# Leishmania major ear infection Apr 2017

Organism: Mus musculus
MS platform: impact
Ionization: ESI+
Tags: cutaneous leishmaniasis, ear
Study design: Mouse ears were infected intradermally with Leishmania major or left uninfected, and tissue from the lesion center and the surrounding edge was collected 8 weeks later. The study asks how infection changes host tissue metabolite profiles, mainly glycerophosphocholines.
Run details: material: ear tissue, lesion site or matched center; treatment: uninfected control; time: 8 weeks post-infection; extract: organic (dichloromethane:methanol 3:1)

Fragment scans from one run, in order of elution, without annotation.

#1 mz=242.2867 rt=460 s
242.2898,1000
107.0312,101
111.0331,95
145.0454,92
123.0846,86
130.0545,71
200.0844,65
129.0133,59
212.0740,53
135.0290,50
129.0318,44

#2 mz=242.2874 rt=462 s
242.2877,1000
85.1090,179
145.0771,119
163.1027,109
223.1680,86
111.0429,79
223.1389,79
95.0158,76
167.1107,66
159.0604,56

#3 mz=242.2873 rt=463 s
242.2861,1000
223.0997,121
203.0945,95
207.1316,91
113.0223,87
200.0983,82
147.0374,78

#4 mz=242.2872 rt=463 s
242.2881,1000
85.1066,142
115.0216,98
150.0626,69
97.0026,47
77.0126,44
108.0920,44
186.0976,40
134.0301,38
162.1288,38
131.0514,35
145.0457,35

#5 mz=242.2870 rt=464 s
242.2842,1000
129.0573,133
85.1080,122
114.0065,104
83.0544,101
120.0711,90
107.0647,79
161.0990,79
223.1675,79
129.0193,72
172.1151,72
200.1019,65
77.0135,58

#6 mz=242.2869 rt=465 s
242.2845,1000
129.0548,147
123.0847,109
105.0490,83
101.0278,69
113.0217,69
133.0314,69
85.1123,60
157.0966,57
147.0485,55
145.0470,52
127.0280,37

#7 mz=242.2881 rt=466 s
242.2885,1000
129.0540,126
152.0343,81
79.0638,79
109.0850,76
228.1135,55
111.0468,52
224.1640,52

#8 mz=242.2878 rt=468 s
242.2855,1000
85.1098,136
160.0921,105
94.0723,101
172.0904,101
115.0132,97
131.0311,89
212.1428,62
130.0592,50

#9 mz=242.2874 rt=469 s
242.2870,1000
145.0615,116
82.0191,73
105.0628,59

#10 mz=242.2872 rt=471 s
242.2873,1000
95.0118,159
157.0760,103
111.0399,84
85.0736,81
197.0814,78
113.0225,72
147.0401,72
129.0482,47

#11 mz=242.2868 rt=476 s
242.2877,1000
129.0531,458
149.0782,101
152.1383,95
207.1325,95
120.0278,89
203.1300,83
92.0571,68
107.0763,68
119.0783,62
133.0274,44
150.0802,41

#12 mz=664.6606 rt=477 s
250.2563,1000
82.0714,217
268.2667,217
251.2569,193
264.2692,105
83.0922,94
238.2517,93
79.0630,81
646.6481,63
248.2411,59
87.0517,52
240.2708,44

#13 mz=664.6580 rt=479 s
250.2556,1000
82.0719,189
264.2682,138
251.2628,131
510.5571,91
268.2686,87
95.0927,68
646.6475,66
79.0614,48
238.2559,44
236.2453,41

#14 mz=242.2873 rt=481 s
242.2876,1000
111.0467,129
129.0486,116
145.0472,100
113.0227,97
138.0974,94
163.1212,77
105.0513,71
95.0104,65
119.0679,65
240.7658,65
128.0487,45

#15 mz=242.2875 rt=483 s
242.2884,1000
83.0959,96
129.0506,96
147.0381,56
158.1055,48
120.0854,40

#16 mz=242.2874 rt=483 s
242.2887,1000
129.0526,372
210.0976,107
223.1639,107
142.0612,95
113.0197,79
109.1048,76
118.0669,73
111.0448,50

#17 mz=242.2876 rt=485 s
242.2868,1000
113.0210,121
129.0535,121
145.0520,104
226.1226,72
112.0431,69
77.0103,64
107.0627,64
100.8520,62
162.9066,62
95.0113,59
113.0035,57
147.0408,52
85.1064,49

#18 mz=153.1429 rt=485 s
153.1449,1000
96.0888,138
110.0832,115
125.1089,79
95.0661,68
109.0784,65
96.1336,37

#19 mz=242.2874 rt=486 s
242.2857,1000
95.0190,149
102.0287,149
129.0526,143
172.1229,104
147.0407,101
85.1155,91
223.1622,88
157.0756,84
112.0471,81
133.0219,75
149.0563,62
113.0246,58
90.9846,55

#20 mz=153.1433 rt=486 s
153.1443,1000
98.0887,233
95.0528,112
125.1060,99
126.0699,73

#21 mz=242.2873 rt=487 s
242.2891,1000
104.8941,101
129.0550,86
167.0634,76
97.0161,67
116.0553,64
175.0794,61
113.0215,49

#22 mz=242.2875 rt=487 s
242.2892,1000
77.0141,150
113.0258,114
145.0441,92
81.0768,83
116.0569,77
106.0643,74
129.0495,68
159.1012,64
185.1003,49

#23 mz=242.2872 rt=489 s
242.2854,1000
161.0982,102
124.0918,95
129.0529,95
95.0893,85
85.1080,81
184.1118,78
141.0309,74
95.0269,67
147.0349,57

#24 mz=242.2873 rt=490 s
242.2866,1000
227.1417,110
113.0222,95
129.0596,89
119.0327,71
186.0661,64
147.0713,58
127.0373,37

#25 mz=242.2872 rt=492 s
242.2872,1000
85.1088,222
129.0535,118
96.1278,98
113.0187,88
225.1447,81
133.0701,74
226.1465,74
127.0408,71
134.0725,67
200.1137,57
145.0475,47

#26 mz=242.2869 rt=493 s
242.2872,1000
85.1083,198
77.0143,111
93.0727,111
202.1068,111
111.0657,91
113.0252,91
143.0655,81
95.0105,67
131.0264,67
134.0783,67
185.1507,64

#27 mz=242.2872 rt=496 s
242.2862,1000
129.0511,192
85.1113,159
149.0685,136
83.0688,122
130.0490,106
131.0261,106
239.1683,93
225.1281,89
111.0442,73
131.0550,70
143.0631,66
145.0474,66
207.1291,63

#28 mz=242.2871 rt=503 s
242.2868,1000
129.0563,118
111.0459,91
145.0496,80
79.0185,69
185.0844,69
84.0877,61
196.0992,52
91.0596,44
198.0928,39

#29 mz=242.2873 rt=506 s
242.2870,1000
129.0572,153
113.0226,95
168.0694,65
85.1060,63
132.0611,63
145.0454,63
123.0842,51
200.0853,51

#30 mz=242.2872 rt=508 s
242.2865,1000
129.0541,658
224.1724,120
223.1722,115
131.0545,103
229.8965,60

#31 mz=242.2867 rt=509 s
242.2866,1000
129.0546,174
160.9867,133
169.0839,116
97.0276,113
113.0225,106
173.1128,92
182.0739,89
225.0997,85
131.0341,82
227.1327,82
86.1091,78
183.0897,75
160.0880,41

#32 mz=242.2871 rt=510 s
242.2856,1000
129.0515,165
113.0247,125
201.1433,92
131.0354,76
133.1058,76
207.1332,67
129.0274,64

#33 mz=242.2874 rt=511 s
242.2855,1000
129.0532,312
81.0406,116
113.0249,113
111.0384,96
85.1075,86
184.0810,73
135.0430,63
167.0652,60
199.1342,56
79.0597,43
168.0832,43

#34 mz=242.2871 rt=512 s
242.2880,1000
113.0188,141
85.1137,86
131.0322,62
180.0827,59
129.0192,49

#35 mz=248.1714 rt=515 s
124.0919,1000
83.0677,172
148.0900,155
107.0727,84
125.0967,77
165.1171,63
93.0786,53
189.0469,46
124.0717,43
229.1117,43

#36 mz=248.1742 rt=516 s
124.0931,1000
148.0934,180
125.0982,103
107.0643,90
165.1193,55
83.0713,41

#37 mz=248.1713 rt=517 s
124.0925,1000
107.0660,263
148.0935,183
165.1243,73
124.0579,53
178.1593,52
83.0712,48

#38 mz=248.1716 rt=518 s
124.0928,1000
148.0927,322
107.0657,118
165.1168,105
189.1162,59
137.0980,56
125.0954,51

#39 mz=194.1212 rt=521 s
135.0493,1000
107.0553,364
117.0386,111
136.0565,103
106.0772,96
81.0686,92
77.0459,84
108.0561,65
135.0973,50

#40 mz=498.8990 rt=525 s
90.9832,1000
79.0648,220
97.1070,194
107.0915,168
339.2922,155
164.9264,151
149.1426,118
87.0585,115
226.9540,112
101.0639,105
158.9678,99
361.2696,99
459.2505,95
187.0387,89

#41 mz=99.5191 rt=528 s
88.0107,1000
97.0159,198
84.0864,150
89.0116,130
92.9517,125
98.0094,121
79.0066,117
96.9983,109

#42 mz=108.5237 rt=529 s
97.0165,1000
106.0229,805
93.0149,79
88.0126,66
98.0117,41

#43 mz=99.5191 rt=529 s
97.0173,1000
98.0152,323
88.0118,201
89.0064,140
74.9445,134
84.9525,75
92.9557,70
86.9482,57

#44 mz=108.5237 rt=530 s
97.0153,1000
106.0205,758
88.0113,359
84.0101,299
99.0136,229
98.0140,225
82.0204,134
76.9377,113
96.0170,91
89.9570,82
107.0147,78

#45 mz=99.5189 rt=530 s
97.0158,1000
88.0116,317
98.0158,311
79.0070,145
89.0100,87
92.9602,71
76.9398,58
84.9554,58
91.9970,50

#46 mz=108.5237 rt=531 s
97.0172,1000
106.0203,700
84.0094,450
87.0098,360
88.0132,273
75.0049,183
79.0070,140
89.0092,110
105.0205,97
95.0155,90
93.0143,87
96.0150,83
102.9620,83
98.8715,40

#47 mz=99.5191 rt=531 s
97.0158,1000
98.0139,304
88.0119,219
89.0100,186
88.0297,107
74.9448,70
93.0096,45

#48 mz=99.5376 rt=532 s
97.0158,1000
88.0115,380
79.0244,365
89.0096,255
92.9558,232
87.0114,223
98.0140,186
77.0050,142
90.0059,107
79.0054,93
97.9267,84
74.9444,41

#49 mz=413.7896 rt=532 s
86.1028,1000
154.9470,778
337.2077,518
190.9661,504
339.2213,496
136.9371,411
125.0056,382
98.9895,380
172.9562,356
321.2118,348
357.2356,345
216.9810,323
84.9668,319
163.0189,289

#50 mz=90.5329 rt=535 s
88.0313,1000
87.0110,489
79.0253,290
85.0062,184
86.0304,134
84.9664,101

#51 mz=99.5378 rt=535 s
97.0169,1000
96.0156,584
88.0109,555
87.0110,225
82.0392,185
79.0046,179
97.0347,179
84.9541,173
89.0111,168
98.0120,168
95.0291,145
90.9560,87

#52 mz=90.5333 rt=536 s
88.0312,1000
79.0280,235
88.0107,208
79.0086,166
81.9441,123
86.9539,96

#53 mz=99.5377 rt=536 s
97.0166,1000
88.0100,601
88.0302,565
98.0132,489
90.9555,438
87.0102,384
96.0162,328
74.9451,265
92.9550,242
78.0074,226
96.9906,171
79.0065,86
84.0035,86
89.9724,79

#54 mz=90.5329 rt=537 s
87.0092,1000
88.0267,450
79.0254,414
89.0096,414
74.9489,243
86.0296,207
81.9460,171
77.9653,86

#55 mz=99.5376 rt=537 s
97.0147,1000
87.0110,637
96.0149,470
90.9544,290
98.0117,253
88.0109,220
95.0176,137
94.0137,130
79.0271,117
85.0082,117
88.0269,113
95.9966,100
93.9633,80
74.9436,60

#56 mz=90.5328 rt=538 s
88.0311,1000
88.0115,811
87.0110,455
89.0078,227
74.9447,205
81.9424,182
77.0935,99

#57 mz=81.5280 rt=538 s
79.0248,1000
77.0231,392
74.9777,162

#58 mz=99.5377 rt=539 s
96.0159,1000
97.0161,857
87.0099,769
88.0300,548
88.0105,388
90.9558,342
98.0134,271
92.9540,235
94.9517,139
94.0162,125
74.9747,85
89.0115,85
74.9419,78
76.9561,71

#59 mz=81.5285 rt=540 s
77.0259,1000
74.9834,444
79.0598,286
78.1074,175

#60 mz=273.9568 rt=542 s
84.9668,1000
204.9520,281
102.9781,255
182.9344,204
234.9533,190
210.9239,164
173.9101,157
172.9203,146
194.9511,146
205.9508,146
172.9514,142
249.9251,135
152.9561,120
251.9129,117

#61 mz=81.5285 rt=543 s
79.0260,1000
74.9827,260
76.9147,192

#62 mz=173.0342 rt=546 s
99.0092,1000
122.0232,1000
84.9666,692
132.0092,600
150.0215,526
81.0015,511
104.0138,448
170.9657,200
88.0222,174
149.9475,174
90.9115,167
107.9554,159
113.9731,156
107.0295,144

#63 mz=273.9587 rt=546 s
234.9530,1000
84.9664,752
164.9221,359
252.9667,273
226.9635,248
208.9636,235
232.9285,209
220.9054,201
102.9759,197
140.9176,197
231.1148,171
194.9440,167
130.9400,162
212.9231,150

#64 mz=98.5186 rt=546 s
96.0155,1000
87.0113,620
90.9530,213
84.0105,199
88.0127,151
97.0174,132
79.0267,122
88.0321,108
86.0092,73
89.0123,45
95.0181,45

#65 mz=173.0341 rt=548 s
122.0247,1000
99.0097,726
150.0186,497
88.0202,375
80.9998,344
104.0175,338
84.9672,238
132.0102,223
152.9621,207
102.9789,195
127.0042,195
108.9951,177
97.0137,174
117.0218,156

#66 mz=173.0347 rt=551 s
122.0256,1000
132.0082,515
99.0096,374
80.9993,354
127.0036,323
108.9939,263
117.0197,242
150.0179,226
88.0209,205
113.9668,205
84.0871,202
118.9942,199
79.0033,192
90.9099,185

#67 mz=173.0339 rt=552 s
122.0249,1000
99.0096,758
127.0033,391
150.0162,358
97.0130,312
81.0011,253
84.9661,253
145.0152,222
132.0080,171
88.0196,145
148.9814,136
104.0128,130
90.9088,104
102.9746,104

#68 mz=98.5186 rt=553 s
96.0160,1000
87.0118,861
90.9541,413
88.0118,121
97.0156,81
96.9912,56
84.0109,54
78.0082,51
74.9426,42

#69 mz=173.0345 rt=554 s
150.0180,1000
122.0235,984
99.0106,957
132.0106,504
104.0176,465
88.0200,374
81.0000,260
123.0303,248
127.0051,236
90.9554,209
79.0034,150
107.9574,150
148.9789,146
142.9702,134

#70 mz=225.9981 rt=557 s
174.9871,1000
184.9704,541
156.9782,367
118.9492,313
116.9767,167
158.9955,154
166.9640,152
84.9654,148
90.9545,146
138.9686,133
186.9579,127
97.9751,121
136.9577,112
202.9857,104

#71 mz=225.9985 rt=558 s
174.9901,1000
118.9479,512
184.9753,357
116.9774,261
158.9983,242
136.9590,225
117.9860,178
131.9789,167
156.9790,160
90.9552,132
145.9341,118
101.9564,106
126.9755,106
84.9693,103

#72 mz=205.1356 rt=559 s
84.9664,1000
174.9891,294
102.9759,199
156.9829,167
184.9722,141
128.9776,121
200.9462,111
121.9687,101
125.9772,95
184.9462,91
131.9776,85
158.0077,85
159.9913,85
90.9542,75

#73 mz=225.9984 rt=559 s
174.9886,1000
184.9752,541
118.9489,472
136.9576,360
90.9535,306
84.9650,261
156.9784,191
107.9555,177
113.9712,164
114.9784,159
193.0012,151
140.9816,135
131.9741,130
163.9421,119

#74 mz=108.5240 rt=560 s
87.0110,1000
96.0156,572
86.0150,210
95.9985,157
95.0179,136
90.9552,119
106.0200,118
84.0124,116
99.9550,96
78.0058,82
100.9456,72
102.0194,72
80.0569,63
83.0076,58

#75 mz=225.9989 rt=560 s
174.9892,1000
184.9739,597
136.9572,452
118.9462,237
146.9665,209
90.9574,169
117.9827,166
162.9772,160
138.9693,154
186.9655,145
156.9832,132
163.9472,129
192.9917,129
204.9740,129

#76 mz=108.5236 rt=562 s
96.0158,1000
87.0109,453
95.0177,425
86.0137,207
78.0092,149
90.9527,115
100.9495,113
99.9565,103
105.0217,83
104.0022,60

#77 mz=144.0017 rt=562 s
84.9668,1000
122.0235,567
97.0143,539
99.0102,479
121.9717,456
79.0034,367
80.9999,268
120.0265,171
140.0381,137
105.9572,111
113.0443,105
105.0260,94
102.0167,85
137.9874,85

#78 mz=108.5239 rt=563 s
87.0115,1000
96.0156,963
86.0145,271
95.0163,186
78.0076,149
97.0214,76
105.0145,65
75.0015,53
83.0013,53
97.0053,49
90.9533,42
78.9940,40
84.0102,40
88.9574,40

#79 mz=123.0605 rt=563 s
123.0601,1000
80.0575,486
96.0515,474
99.9557,357
90.9563,349
81.0630,213
117.9661,201
112.9783,161
94.0171,141
117.0183,129
83.0653,120
88.0298,116
109.9469,116
78.0422,104

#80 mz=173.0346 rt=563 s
122.0259,1000
150.0205,447
99.0131,375
84.9662,362
80.9986,321
127.0039,283
132.0072,283
79.0032,171
90.9552,167
112.9626,140
125.0085,140
131.0084,140
104.0128,126
130.9677,123

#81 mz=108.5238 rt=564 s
87.0110,1000
96.0145,911
105.0200,193
84.0104,152
106.0207,133
88.0111,126
97.0064,106
90.9555,99
78.0050,80
87.0712,77
80.0564,65
106.9628,60
93.0186,58
99.9547,56

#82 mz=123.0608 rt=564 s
123.0615,1000
99.9555,321
99.0114,308
117.9638,266
90.9539,224
80.0534,219
101.0222,177
105.0720,160
97.0308,139
88.0722,135
78.0405,127
82.0538,127
88.0321,118
108.9529,118

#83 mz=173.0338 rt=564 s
122.0226,1000
99.0098,537
84.9657,446
150.0188,429
132.0085,307
97.0139,267
113.9691,226
89.9473,223
104.0133,209
148.9815,189
79.0062,182
120.0272,179
90.9104,176
125.9669,152

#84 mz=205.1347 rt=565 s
84.9672,1000
174.9940,321
184.9744,307
102.9766,216
111.0301,160
163.9837,150
118.9488,143
168.9386,132
79.0111,125
156.9774,122
102.9558,118
173.9278,118
193.9598,115
110.0369,112

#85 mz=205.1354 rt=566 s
84.9675,1000
174.9882,849
205.1340,447
102.9749,266
120.9590,236
135.9492,231
117.9443,161
201.9418,161
74.9426,156
117.0025,146
180.9464,141
107.0062,136
145.9370,136
148.9685,136

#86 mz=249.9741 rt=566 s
203.9409,1000
174.9906,703
205.9392,444
167.9188,297
186.9386,247
177.9199,228
185.9324,197
158.9948,184
168.9316,181
226.9621,153
84.9670,150
204.9471,150
170.9206,131
200.9516,131

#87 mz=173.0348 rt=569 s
122.0249,1000
150.0179,627
84.9674,468
132.0098,411
99.0087,327
79.0046,289
104.0156,243
107.9571,243
148.9835,202
102.9767,167
97.0128,152
124.0309,152
89.9475,148
126.9530,148

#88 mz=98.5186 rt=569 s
96.0156,1000
87.0132,676
90.9541,167
86.0136,120
97.0123,75
78.0022,58
85.9940,57
83.0026,55
74.9594,52
88.0117,49
77.9632,46
94.0151,44
79.0098,43

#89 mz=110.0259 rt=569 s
87.0110,1000
96.0161,769
97.0156,140
99.9541,118
90.9535,117
106.0212,117
78.0064,114
105.0203,101
95.0192,74
86.0132,54

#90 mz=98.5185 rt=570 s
96.0159,1000
87.0110,540
90.9538,448
84.0106,133
97.0143,112
92.9534,94
88.0328,89
88.0075,53

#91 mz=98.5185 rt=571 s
87.0111,1000
96.0159,817
90.9542,403
78.0065,230
97.0151,185
86.0270,101
95.9844,101
77.9880,79
86.0053,62
86.9851,62
88.0124,62
75.0029,59
89.9691,49
